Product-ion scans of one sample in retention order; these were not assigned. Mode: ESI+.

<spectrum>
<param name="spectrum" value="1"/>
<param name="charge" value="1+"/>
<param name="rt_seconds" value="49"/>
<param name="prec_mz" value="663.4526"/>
<productMz>91.0537 147.1160 153.0697 233.0362 251.0466 327.0778 383.1400 439.2030 495.2654 551.3257</productMz>
<int>38 36 36 52 161 811 262 623 999 95</int>
</spectrum>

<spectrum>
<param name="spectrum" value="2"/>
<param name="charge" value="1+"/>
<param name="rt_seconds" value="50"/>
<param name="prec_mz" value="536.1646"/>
<productMz>73.0463 91.0568 149.0442 167.0549 225.0425 266.9985 281.0513 283.0298 299.0614 344.9758</productMz>
<int>398 315 376 456 262 450 176 319 999 607</int>
</spectrum>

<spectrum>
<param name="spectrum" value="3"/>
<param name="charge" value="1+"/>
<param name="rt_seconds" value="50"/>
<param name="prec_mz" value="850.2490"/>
<productMz>91.0568 209.0106 225.0422 227.0219 266.9985 268.9778 285.0090 299.0610 355.0690 359.0281</productMz>
<int>265 268 678 171 325 449 999 588 405 433</int>
</spectrum>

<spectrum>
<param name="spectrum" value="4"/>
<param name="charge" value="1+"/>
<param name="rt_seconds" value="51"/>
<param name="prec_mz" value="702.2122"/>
<productMz>91.0581 209.0140 225.0457 267.0021 268.9818 283.0341 285.0135 299.0654 355.0748 359.0330</productMz>
<int>529 319 989 344 459 277 999 723 413 560</int>
</spectrum>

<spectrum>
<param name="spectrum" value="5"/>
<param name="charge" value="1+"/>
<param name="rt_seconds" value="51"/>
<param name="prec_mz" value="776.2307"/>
<productMz>91.0567 209.0114 225.0422 266.9981 268.9775 283.0301 285.0090 299.0612 355.0696 359.0284</productMz>
<int>301 301 925 346 441 289 999 822 520 571</int>
</spectrum>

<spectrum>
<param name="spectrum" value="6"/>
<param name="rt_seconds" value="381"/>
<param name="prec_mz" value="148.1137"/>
<productMz>58.0648 60.0804 88.0652 133.8493</productMz>
<int>365 999 50 59</int>
</spectrum>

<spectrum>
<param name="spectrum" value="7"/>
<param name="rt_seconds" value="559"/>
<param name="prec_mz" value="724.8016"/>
<productMz>136.9415 152.0551 177.8420 234.9202 308.0805 427.9707</productMz>
<int>999 37 47 499 47 44</int>
</spectrum>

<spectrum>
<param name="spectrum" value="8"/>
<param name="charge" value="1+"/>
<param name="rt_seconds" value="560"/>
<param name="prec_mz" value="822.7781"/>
<productMz>94.0148 99.9658 120.9493 136.9394 176.8742 180.0150 182.1346 234.9167 274.7480 536.9882</productMz>
<int>41 58 64 999 81 75 66 981 80 96</int>
</spectrum>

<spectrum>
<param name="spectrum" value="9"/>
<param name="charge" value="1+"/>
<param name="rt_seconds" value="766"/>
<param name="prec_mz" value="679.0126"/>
<productMz>104.9917 126.1215 186.9948 268.9981 395.2699</productMz>
<int>685 52 999 545 49</int>
</spectrum>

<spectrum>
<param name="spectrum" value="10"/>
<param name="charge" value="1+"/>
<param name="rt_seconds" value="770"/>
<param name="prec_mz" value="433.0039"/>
<productMz>104.9917 186.9950</productMz>
<int>999 132</int>
</spectrum>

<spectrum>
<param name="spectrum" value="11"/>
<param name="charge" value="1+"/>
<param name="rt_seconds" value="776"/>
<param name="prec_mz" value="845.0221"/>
<productMz>104.9294 104.9917 112.0507 163.1422 186.9946 268.9981 271.9745 349.2343 400.7115 445.8000</productMz>
<int>54 439 57 80 999 723 117 98 105 86</int>
</spectrum>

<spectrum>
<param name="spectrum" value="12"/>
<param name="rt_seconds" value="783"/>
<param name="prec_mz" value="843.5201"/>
<productMz>103.9239 104.9917 137.1657 186.9947 268.9980 353.9122 368.8781 553.8629 826.2203</productMz>
<int>33 407 41 929 999 61 46 55 54</int>
</spectrum>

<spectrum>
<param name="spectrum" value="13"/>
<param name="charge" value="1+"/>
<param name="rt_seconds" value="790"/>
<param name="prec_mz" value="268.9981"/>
<productMz>74.6316 104.9918 137.2993 173.4321 173.4500 192.3409 208.6773</productMz>
<int>57 999 51 212 164 61 53</int>
</spectrum>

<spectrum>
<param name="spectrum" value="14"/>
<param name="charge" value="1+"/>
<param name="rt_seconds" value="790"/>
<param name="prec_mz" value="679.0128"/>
<productMz>104.9918 186.9951 268.9983</productMz>
<int>624 999 416</int>
</spectrum>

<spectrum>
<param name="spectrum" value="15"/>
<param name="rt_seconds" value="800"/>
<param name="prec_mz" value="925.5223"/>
<productMz>104.9916 105.9155 119.1551 186.9946 226.8885 268.9977 277.3159 845.8110</productMz>
<int>491 34 44 899 61 999 60 64</int>
</spectrum>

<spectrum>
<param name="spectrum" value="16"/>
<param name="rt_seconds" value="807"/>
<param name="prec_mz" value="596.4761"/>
<productMz>104.9917 111.9314 186.9946 268.9967</productMz>
<int>999 49 956 177</int>
</spectrum>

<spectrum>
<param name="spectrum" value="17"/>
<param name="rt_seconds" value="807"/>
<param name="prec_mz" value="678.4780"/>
<productMz>104.9918 186.9949 268.9981 289.9208 357.0455 367.3236 521.0911</productMz>
<int>836 999 437 59 45 46 49</int>
</spectrum>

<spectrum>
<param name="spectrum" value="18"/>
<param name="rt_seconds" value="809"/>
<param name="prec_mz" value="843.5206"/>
<productMz>104.9917 186.9947 219.1983 268.9979 317.2558 420.2328</productMz>
<int>541 999 33 894 39 37</int>
</spectrum>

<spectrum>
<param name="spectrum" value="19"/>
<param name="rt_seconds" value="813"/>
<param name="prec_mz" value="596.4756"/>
<productMz>92.9190 104.9917 125.8929 153.1886 186.9948 268.9979 310.1662</productMz>
<int>42 999 44 37 914 237 46</int>
</spectrum>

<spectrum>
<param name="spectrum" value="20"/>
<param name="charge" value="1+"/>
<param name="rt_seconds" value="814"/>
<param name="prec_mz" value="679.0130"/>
<productMz>104.9921 186.9951 268.9980</productMz>
<int>678 999 464</int>
</spectrum>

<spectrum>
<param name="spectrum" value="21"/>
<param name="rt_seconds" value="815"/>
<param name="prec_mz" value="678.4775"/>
<productMz>104.9917 109.1139 186.9949 268.9982 318.8314 371.2365 459.2660 630.6690</productMz>
<int>755 65 999 494 66 69 61 64</int>
</spectrum>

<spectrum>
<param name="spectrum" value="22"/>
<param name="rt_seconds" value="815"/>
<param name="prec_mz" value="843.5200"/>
<productMz>104.9917 186.9946 268.9978 299.0097</productMz>
<int>480 999 929 31</int>
</spectrum>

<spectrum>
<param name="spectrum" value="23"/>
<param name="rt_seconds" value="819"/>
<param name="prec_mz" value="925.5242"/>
<productMz>104.9916 186.9947 268.9978 270.0022 542.7014</productMz>
<int>383 762 999 32 31</int>
</spectrum>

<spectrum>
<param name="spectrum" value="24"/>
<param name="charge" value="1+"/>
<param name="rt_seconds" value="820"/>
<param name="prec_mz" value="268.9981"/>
<productMz>90.0130 104.9918 125.5321 171.9951 173.4272 173.4436</productMz>
<int>55 999 58 51 100 330</int>
</spectrum>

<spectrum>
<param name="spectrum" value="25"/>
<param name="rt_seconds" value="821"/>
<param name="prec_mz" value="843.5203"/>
<productMz>104.9917 148.8689 156.1698 186.9946 268.9979 270.0000 355.7306 470.1395</productMz>
<int>584 32 36 999 973 40 44 38</int>
</spectrum>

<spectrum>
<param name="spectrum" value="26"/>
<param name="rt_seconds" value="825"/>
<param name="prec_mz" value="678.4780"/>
<productMz>104.9917 107.0954 140.1629 186.9948 268.9982 325.8373</productMz>
<int>688 54 56 999 372 56</int>
</spectrum>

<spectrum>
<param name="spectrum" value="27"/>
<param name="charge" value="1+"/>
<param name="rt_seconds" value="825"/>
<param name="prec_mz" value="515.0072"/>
<productMz>104.9917 186.9949 268.9976</productMz>
<int>999 811 71</int>
</spectrum>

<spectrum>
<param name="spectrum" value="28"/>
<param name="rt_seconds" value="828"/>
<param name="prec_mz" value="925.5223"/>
<productMz>104.9916 186.9946 268.9977</productMz>
<int>386 748 999</int>
</spectrum>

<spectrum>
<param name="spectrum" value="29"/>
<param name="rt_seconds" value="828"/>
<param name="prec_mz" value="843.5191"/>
<productMz>104.9921 186.9952 268.9981 270.0011</productMz>
<int>581 999 957 46</int>
</spectrum>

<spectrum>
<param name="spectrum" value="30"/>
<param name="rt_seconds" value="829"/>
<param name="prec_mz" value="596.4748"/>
<productMz>104.9918 186.9951 268.9983</productMz>
<int>878 999 238</int>
</spectrum>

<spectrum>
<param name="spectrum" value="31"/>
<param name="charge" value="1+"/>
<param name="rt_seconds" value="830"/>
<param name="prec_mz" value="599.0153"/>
<productMz>104.9918 107.9662 186.9950 187.9271 189.9693 240.2053 268.9984 409.3967 466.2000</productMz>
<int>968 182 999 41 76 41 183 44 39</int>
</spectrum>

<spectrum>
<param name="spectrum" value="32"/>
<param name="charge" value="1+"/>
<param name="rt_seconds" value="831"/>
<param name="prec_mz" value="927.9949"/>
<productMz>104.9916 186.9946 219.9597 268.9977 269.9062 271.9723 345.1397 456.8641 577.3063 848.0300</productMz>
<int>575 925 72 999 83 190 69 81 91 83</int>
</spectrum>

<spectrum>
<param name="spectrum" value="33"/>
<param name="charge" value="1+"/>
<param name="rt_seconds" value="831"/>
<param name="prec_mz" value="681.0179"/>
<productMz>104.9918 107.9662 180.9895 186.9949 189.9707 268.9981 382.2207 418.9306 545.6868 566.9056</productMz>
<int>657 64 46 999 67 321 47 48 49 50</int>
</spectrum>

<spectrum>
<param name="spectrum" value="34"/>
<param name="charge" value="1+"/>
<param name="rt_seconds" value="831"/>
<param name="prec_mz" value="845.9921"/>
<productMz>104.9917 186.9946 268.9979 515.0244</productMz>
<int>573 999 787 85</int>
</spectrum>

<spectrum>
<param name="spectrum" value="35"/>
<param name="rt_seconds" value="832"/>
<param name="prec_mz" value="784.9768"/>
<productMz>128.9528 133.9823 292.9592 388.3217 616.6753</productMz>
<int>999 114 354 131 122</int>
</spectrum>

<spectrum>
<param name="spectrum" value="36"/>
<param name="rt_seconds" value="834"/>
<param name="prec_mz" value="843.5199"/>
<productMz>104.9917 152.9713 186.9947 234.9671 268.9979 270.0016 364.8315 383.4691</productMz>
<int>634 31 999 40 959 55 44 44</int>
</spectrum>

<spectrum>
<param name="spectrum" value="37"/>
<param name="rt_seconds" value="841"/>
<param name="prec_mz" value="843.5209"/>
<productMz>104.9918 186.9947 268.9976 270.0010 414.0176 450.2183</productMz>
<int>621 999 890 73 34 31</int>
</spectrum>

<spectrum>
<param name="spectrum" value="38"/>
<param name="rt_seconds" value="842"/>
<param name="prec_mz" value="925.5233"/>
<productMz>104.9916 186.9946 241.9460 268.9654 268.9978 354.3778 360.8044</productMz>
<int>421 866 30 47 999 34 32</int>
</spectrum>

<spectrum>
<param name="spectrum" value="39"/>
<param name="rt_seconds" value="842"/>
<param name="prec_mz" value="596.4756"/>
<productMz>104.9918 109.1068 113.0039 186.9949 268.9978</productMz>
<int>981 42 44 999 239</int>
</spectrum>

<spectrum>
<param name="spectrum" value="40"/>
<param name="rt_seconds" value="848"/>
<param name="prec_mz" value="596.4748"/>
<productMz>104.9917 120.9867 186.9949 241.2009 249.2340 259.1131 268.9974 410.0081</productMz>
<int>794 57 999 61 57 56 236 62</int>
</spectrum>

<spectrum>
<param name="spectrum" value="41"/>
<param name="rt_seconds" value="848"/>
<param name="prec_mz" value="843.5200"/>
<productMz>104.9920 186.9950 187.9984 268.9979 495.8878</productMz>
<int>569 995 31 999 33</int>
</spectrum>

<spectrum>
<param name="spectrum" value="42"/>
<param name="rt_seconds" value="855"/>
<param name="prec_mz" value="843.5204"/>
<productMz>104.9917 186.9947 242.2841 268.9978 270.0018 323.6918 679.3920</productMz>
<int>494 937 32 999 60 34 31</int>
</spectrum>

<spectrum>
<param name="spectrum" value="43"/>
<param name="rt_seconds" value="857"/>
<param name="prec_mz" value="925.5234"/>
<productMz>104.9916 171.8687 186.9945 268.9978 303.8233</productMz>
<int>396 33 818 999 31</int>
</spectrum>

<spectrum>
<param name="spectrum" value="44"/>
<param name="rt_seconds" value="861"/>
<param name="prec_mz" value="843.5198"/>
<productMz>104.9919 186.9950 268.9980 270.0002</productMz>
<int>521 999 954 42</int>
</spectrum>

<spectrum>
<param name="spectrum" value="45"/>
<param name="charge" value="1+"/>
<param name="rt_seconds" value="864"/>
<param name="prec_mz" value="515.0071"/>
<productMz>104.9918 165.1453 186.9949 268.9970</productMz>
<int>999 31 770 72</int>
</spectrum>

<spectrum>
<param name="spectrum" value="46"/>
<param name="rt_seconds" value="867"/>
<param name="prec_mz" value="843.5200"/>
<productMz>104.9919 186.9948 268.9977 270.0011 327.8866 432.1716 810.5108</productMz>
<int>560 999 962 39 33 33 36</int>
</spectrum>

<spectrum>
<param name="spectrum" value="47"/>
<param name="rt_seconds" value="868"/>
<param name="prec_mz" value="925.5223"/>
<productMz>104.9920 186.9950 268.9979</productMz>
<int>411 804 999</int>
</spectrum>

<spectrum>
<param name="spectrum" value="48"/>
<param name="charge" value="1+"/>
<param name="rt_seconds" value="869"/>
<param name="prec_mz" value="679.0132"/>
<productMz>104.9918 186.9951 268.9985</productMz>
<int>678 999 430</int>
</spectrum>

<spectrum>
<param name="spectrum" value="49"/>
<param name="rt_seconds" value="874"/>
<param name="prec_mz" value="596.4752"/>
<productMz>104.9917 186.9947 190.8330 194.8643 200.8975 202.9328 224.1606 268.9981</productMz>
<int>789 999 39 40 38 63 45 187</int>
</spectrum>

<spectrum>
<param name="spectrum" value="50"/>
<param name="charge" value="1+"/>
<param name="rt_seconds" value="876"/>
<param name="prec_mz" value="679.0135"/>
<productMz>104.9918 186.9950 268.9982</productMz>
<int>538 999 468</int>
</spectrum>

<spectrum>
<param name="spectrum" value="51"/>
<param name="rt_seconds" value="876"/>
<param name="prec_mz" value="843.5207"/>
<productMz>104.9919 186.9950 268.9982 270.0005</productMz>
<int>579 999 871 57</int>
</spectrum>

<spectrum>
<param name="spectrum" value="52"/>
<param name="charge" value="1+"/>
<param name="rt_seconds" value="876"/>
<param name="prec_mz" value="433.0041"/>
<productMz>104.9918 186.9947</productMz>
<int>999 213</int>
</spectrum>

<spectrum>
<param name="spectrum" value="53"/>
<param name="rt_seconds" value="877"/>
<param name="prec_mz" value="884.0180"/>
<productMz>104.9917 108.8570 186.9946 192.1552 214.1467 241.1551 268.9977 359.9985 368.0287 568.9174</productMz>
<int>329 38 636 42 63 49 999 58 53 56</int>
</spectrum>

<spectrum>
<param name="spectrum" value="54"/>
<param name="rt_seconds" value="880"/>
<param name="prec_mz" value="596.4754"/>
<productMz>104.9918 186.9949 202.9333 268.9982 368.4387</productMz>
<int>940 999 45 241 43</int>
</spectrum>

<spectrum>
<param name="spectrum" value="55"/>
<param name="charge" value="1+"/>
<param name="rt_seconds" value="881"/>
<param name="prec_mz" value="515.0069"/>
<productMz>104.9918 186.9950 194.0208 268.9986</productMz>
<int>999 926 47 54</int>
</spectrum>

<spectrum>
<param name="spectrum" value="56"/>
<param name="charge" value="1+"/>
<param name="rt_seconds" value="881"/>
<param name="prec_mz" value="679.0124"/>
<productMz>87.8263 104.9919 123.6899 173.4304 173.4487 186.9951 265.5954 268.9982 318.5309</productMz>
<int>52 784 53 111 221 999 50 491 61</int>
</spectrum>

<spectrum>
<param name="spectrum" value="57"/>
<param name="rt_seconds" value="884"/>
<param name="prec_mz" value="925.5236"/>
<productMz>104.9918 165.1087 186.9949 268.9980 638.6356</productMz>
<int>378 34 899 999 43</int>
</spectrum>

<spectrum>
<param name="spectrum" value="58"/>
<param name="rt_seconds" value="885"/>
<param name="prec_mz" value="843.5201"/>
<productMz>104.9920 169.8499 186.9950 187.9990 268.9979</productMz>
<int>542 32 956 31 999</int>
</spectrum>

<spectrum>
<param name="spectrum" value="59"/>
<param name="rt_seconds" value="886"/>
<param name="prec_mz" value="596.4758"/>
<productMz>104.9918 186.9950 228.9573 268.9983 273.2979</productMz>
<int>974 999 37 215 31</int>
</spectrum>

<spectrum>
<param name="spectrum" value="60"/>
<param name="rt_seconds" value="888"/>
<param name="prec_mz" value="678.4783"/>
<productMz>91.0211 104.9917 163.0032 186.9949 207.9147 251.9486 268.9979 420.6595</productMz>
<int>45 737 41 999 43 53 531 47</int>
</spectrum>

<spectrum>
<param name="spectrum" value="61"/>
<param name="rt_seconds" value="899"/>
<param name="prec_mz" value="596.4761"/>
<productMz>104.9918 186.9951 268.9984 439.3419 594.5712</productMz>
<int>999 981 211 47 50</int>
</spectrum>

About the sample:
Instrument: Orbitrap ID-X
Study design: Students in a metabolomics course ran mouse fecal and cecal samples and mouse embryo samples across development. This run is a quality control injection for the experiment.
Sample: run type: pooled QC; method: MS2 acquisition, positive mode, Orbitrap ID-X
Title: Cold Spring Harbor metabolomics course Fecal,cecal,embryo mouse data
Tags: fecal, cecum, embyo, mouse
